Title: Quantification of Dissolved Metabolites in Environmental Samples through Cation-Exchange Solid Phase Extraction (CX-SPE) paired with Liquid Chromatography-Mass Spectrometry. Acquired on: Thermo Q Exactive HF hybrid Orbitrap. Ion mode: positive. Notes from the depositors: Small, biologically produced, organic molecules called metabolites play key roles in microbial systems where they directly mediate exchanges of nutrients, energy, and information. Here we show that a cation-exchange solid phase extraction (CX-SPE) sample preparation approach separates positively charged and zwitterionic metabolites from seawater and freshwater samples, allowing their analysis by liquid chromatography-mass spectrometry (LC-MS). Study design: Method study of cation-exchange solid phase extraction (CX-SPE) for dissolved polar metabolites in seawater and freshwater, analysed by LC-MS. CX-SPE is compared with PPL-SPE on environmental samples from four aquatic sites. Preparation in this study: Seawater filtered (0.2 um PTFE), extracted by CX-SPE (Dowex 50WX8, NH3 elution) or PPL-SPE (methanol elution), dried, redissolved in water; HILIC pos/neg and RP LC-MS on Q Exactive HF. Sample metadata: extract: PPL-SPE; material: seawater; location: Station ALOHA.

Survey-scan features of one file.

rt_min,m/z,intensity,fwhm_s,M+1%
3.89,186.149,2.2e4,6,-
3.89,283.165,2.2e4,14,-
3.89,152.107,2.2e4,8,-
3.89,411.261,2.1e4,11,-
3.89,167.118,1.9e4,6,-
3.89,493.327,1.9e4,9,-
3.91,110.060,1.7e5,20,-
3.91,230.248,9.7e4,27,-
3.91,474.291,6.2e4,11,-
3.91,206.118,3.5e4,61,-
3.91,152.034,3.2e4,20,-
3.91,244.133,2.8e4,78,-
3.91,105.070,2.4e4,17,-
3.91,258.279,2.3e4,13,-
3.91,227.183,2.3e4,10,-
3.91,132.056,2.2e4,19,-
3.91,292.139,2.0e4,16,-
3.91,91.042,1.8e4,8,-
3.91,78.956,1.7e4,8,-
3.92,145.097,5.3e4,23,-
3.92,315.301,4.8e4,36,-
3.92,207.018,4.5e4,307,-
3.92,518.318,4.2e4,11,-
3.92,244.264,3.9e4,30,-
3.92,335.145,3.8e4,6,-
3.92,475.297,3.8e4,48,-
3.92,144.175,3.2e4,5,-
3.92,98.097,2.9e4,29,-
3.92,663.453,2.6e4,35,-
3.94,297.181,6.9e4,7,-
3.94,186.185,3.4e4,309,-
3.95,256.264,2.7e4,44,-
3.95,297.145,2.1e4,8,-
3.95,339.264,2.0e4,29,-
3.95,293.150,1.7e4,17,-
3.97,430.265,5.8e4,16,-
3.97,251.139,2.5e4,7,-
3.97,145.076,2.5e4,21,-
3.97,158.118,2.2e4,22,-
3.97,207.124,2.1e4,15,-
3.97,212.164,2.0e4,18,-
3.98,314.180,3.0e4,226,-
3.98,153.102,2.9e4,80,-
3.98,399.972,2.3e4,9,-
4.00,289.176,2.3e4,32,-
4.00,221.129,2.0e4,11,-
4.00,180.160,2.0e4,13,-
4.00,150.092,1.9e4,10,-
4.02,299.160,2.6e4,113,-
4.02,121.076,1.9e4,5,-
4.03,302.138,2.0e4,17,-
4.03,168.102,1.8e4,7,-
4.03,135.044,1.7e4,8,-
4.03,185.092,1.7e4,8,-
4.05,412.254,4.7e4,26,-
4.05,285.181,4.3e4,244,-
4.05,366.211,3.4e4,201,-
4.05,193.002,3.2e4,298,-
4.05,316.175,2.0e4,7,-
4.05,411.260,2.0e4,7,-
4.05,82.946,1.9e4,10,-
4.05,506.206,1.9e4,6,-
4.06,224.128,2.6e4,13,-
4.06,234.185,2.3e4,23,-
4.06,144.928,2.0e4,11,-
4.06,227.103,1.7e4,7,-
4.08,218.103,2.7e4,61,-
4.08,161.005,2.6e4,12,-
4.08,438.179,2.4e4,23,-
4.08,153.077,2.1e4,28,-
4.08,167.118,1.9e4,11,-
4.08,140.107,1.9e4,24,-
4.09,223.977,6.2e4,275,-
4.09,271.129,2.6e4,25,-
4.09,182.118,2.6e4,51,-
4.09,89.108,2.6e4,60,-
4.09,257.165,2.3e4,15,-
4.09,297.049,2.3e4,11,-
4.09,91.042,2.2e4,13,-
4.09,148.112,2.1e4,29,-
4.09,318.155,2.0e4,30,-
4.09,421.234,2.0e4,5,-
4.09,382.201,1.9e4,16,-
4.09,313.143,1.9e4,8,-
4.11,410.374,2.1e4,18,-
4.13,252.049,2.8e4,46,-
4.13,89.060,1.9e4,11,-
4.14,194.129,2.0e4,15,-
4.17,195.088,2.4e4,18,-
4.19,170.027,5.5e4,19,-
4.19,407.050,3.3e4,212,-
4.19,265.118,2.3e4,29,-
4.19,119.086,1.9e4,11,-
4.20,109.102,2.2e4,15,-
4.20,127.050,2.0e4,15,-
4.22,318.170,2.4e4,55,-
4.22,151.033,2.2e4,67,-
4.22,295.129,2.2e4,8,-
4.22,115.123,2.2e4,9,-
4.22,213.160,1.7e4,4,-
4.24,213.094,1.1e5,44,-
4.24,178.058,3.5e4,289,-
4.24,113.060,2.6e4,29,-
4.24,493.327,2.2e4,18,-
4.24,61.062,1.9e4,9,-
4.25,183.113,2.9e4,24,-
4.25,168.065,2.1e4,36,-
4.25,474.145,2.1e4,9,-
4.25,279.159,1.8e4,6,-
4.27,174.112,2.6e4,12,-
4.27,117.103,2.4e4,20,-
4.27,222.134,2.2e4,13,-
4.27,67.030,2.1e4,26,-
4.28,386.239,3.9e4,58,-
4.28,139.988,3.6e4,390,-
4.28,286.202,1.9e4,13,-
4.28,406.057,1.8e4,14,-
4.30,144.928,2.1e4,8,-
4.30,506.040,1.8e4,7,-
4.31,245.150,2.9e4,99,-
4.31,216.124,2.7e4,54,-
4.31,354.337,2.4e4,20,-
4.31,212.901,2.3e4,17,-
4.31,294.206,2.3e4,8,-
4.31,255.134,2.0e4,23,-
4.31,400.197,1.8e4,7,-
4.31,312.144,1.8e4,19,-
4.33,411.260,2.2e4,12,-
4.33,158.097,2.2e4,48,-
4.33,298.176,1.9e4,24,-
4.33,105.034,1.8e4,9,-
4.33,613.245,1.7e4,11,-
4.35,145.076,2.5e4,69,-
4.36,297.144,2.2e4,8,-
4.36,144.081,2.1e4,15,-
4.36,97.051,2.1e4,5,-
4.36,302.138,1.9e4,21,-
4.36,258.243,1.9e4,25,-
4.38,112.062,5.6e4,11,-
4.38,388.196,2.9e4,182,-
4.38,217.107,2.4e4,56,-
4.38,324.077,2.3e4,48,-
4.38,339.264,2.2e4,28,-
4.38,153.066,2.2e4,25,-
4.38,220.118,2.0e4,22,-
4.39,120.056,3.2e4,22,-
4.39,207.124,2.7e4,128,-
4.39,145.986,2.5e4,28,-
4.39,149.060,2.4e4,161,-
4.39,277.140,2.3e4,12,-
4.39,354.051,2.1e4,36,-
4.39,251.055,2.1e4,50,-
4.39,227.183,2.1e4,24,-
4.39,108.045,2.0e4,6,-
4.39,100.087,2.0e4,31,-
4.41,156.138,1.2e5,25,-
4.41,540.535,2.9e4,120,-
4.41,108.056,2.3e4,57,-
4.41,150.092,2.3e4,17,-
4.41,294.207,2.0e4,8,-
4.41,241.118,1.9e4,7,-
4.42,126.078,3.4e4,62,-
4.42,184.097,2.2e4,12,-
4.42,297.049,2.2e4,7,-
4.42,280.154,1.8e4,12,-
4.44,106.066,2.5e4,19,-
4.44,213.160,1.9e4,21,-
4.44,164.082,1.8e4,16,-
4.44,158.118,1.8e4,19,-
4.46,102.067,5.5e4,16,-
4.46,331.202,2.6e4,54,-
4.46,113.046,2.0e4,11,-
4.46,146.118,1.8e4,16,-
4.46,310.310,1.7e4,11,-
4.47,122.060,6.7e4,23,-
4.47,307.129,2.0e4,27,-
4.47,152.107,1.9e4,7,-
4.49,192.102,3.2e4,106,-
4.49,251.139,2.7e4,33,-
4.49,135.067,2.4e4,11,-
4.49,83.050,2.2e4,10,-
4.49,103.039,1.8e4,17,-
4.49,164.107,1.7e4,8,-
4.49,61.049,1.7e4,12,-
4.50,121.029,2.8e4,264,-
4.52,226.211,2.0e4,19,-
4.52,422.203,1.9e4,8,-
4.52,135.044,1.8e4,14,-
4.53,132.056,2.9e4,163,-
4.53,358.162,2.2e4,33,-
4.53,94.046,2.0e4,7,-
4.53,439.211,2.0e4,15,-
4.55,274.274,1.9e5,474,-
4.55,87.045,2.2e4,22,-
4.55,438.178,2.0e4,6,-
4.55,102.055,1.9e4,13,-
4.57,121.076,1.8e4,7,-
4.57,135.092,1.7e4,11,-
4.58,112.062,4.5e4,24,-
4.58,67.030,2.5e4,39,-
